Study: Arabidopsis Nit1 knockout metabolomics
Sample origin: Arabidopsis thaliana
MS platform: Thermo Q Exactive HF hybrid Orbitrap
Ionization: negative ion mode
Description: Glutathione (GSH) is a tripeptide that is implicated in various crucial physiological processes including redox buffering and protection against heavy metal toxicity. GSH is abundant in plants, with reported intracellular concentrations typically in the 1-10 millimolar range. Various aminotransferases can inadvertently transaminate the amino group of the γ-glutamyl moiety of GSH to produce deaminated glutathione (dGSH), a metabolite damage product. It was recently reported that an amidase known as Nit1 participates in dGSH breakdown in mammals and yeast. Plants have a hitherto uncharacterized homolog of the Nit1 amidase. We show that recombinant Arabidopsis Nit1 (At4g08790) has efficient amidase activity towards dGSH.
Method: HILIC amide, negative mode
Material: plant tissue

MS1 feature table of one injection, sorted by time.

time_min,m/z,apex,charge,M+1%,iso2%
6.67,89.023,2.8e6,-,-,-
6.67,117.018,2.2e6,-,-,-
6.67,775.188,1.8e6,1,36,37
6.67,221.030,1.6e6,-,-,-
6.67,183.029,1.3e6,-,-,-
6.67,289.130,1.2e6,-,-,-
6.67,108.901,1.1e6,-,-,-
6.67,259.082,1.1e6,-,-,-
6.67,366.096,9.5e5,-,-,-
6.67,355.104,8.7e5,1,20,-
6.67,149.045,7.8e5,-,-,-
6.67,369.096,7.6e5,-,-,-
6.67,277.068,7.5e5,-,-,-
6.67,447.151,7.1e5,-,-,-
6.67,214.996,6.9e5,-,-,-
6.67,535.146,5.9e5,1,31,-
6.67,172.007,5.7e5,-,-,-
6.67,403.161,5.6e5,-,-,-
6.67,338.089,5.5e5,-,-,-
6.67,252.008,5.4e5,-,-,-
6.67,231.064,5.2e5,-,-,-
6.67,313.045,5.0e5,-,-,-
6.67,165.040,4.4e5,-,-,-
6.67,170.832,4.3e5,-,-,-
6.67,368.093,3.9e5,-,-,-
6.67,139.039,3.7e5,-,-,-
6.67,341.088,3.6e5,-,-,-
6.67,245.007,3.5e5,-,-,-
6.67,245.067,3.3e5,-,-,-
6.67,267.982,3.2e5,-,-,-
6.67,277.123,3.0e5,-,-,-
6.67,146.045,3.0e5,-,-,-
6.67,212.927,3.0e5,-,-,-
6.67,351.156,2.8e5,-,-,-
6.67,319.031,2.8e5,-,-,-
6.67,457.245,2.7e5,-,-,-
6.67,239.093,2.7e5,-,-,-
6.67,113.023,2.7e5,-,-,-
6.67,168.835,2.5e5,-,-,-
6.67,347.099,2.9e6,1,18,-
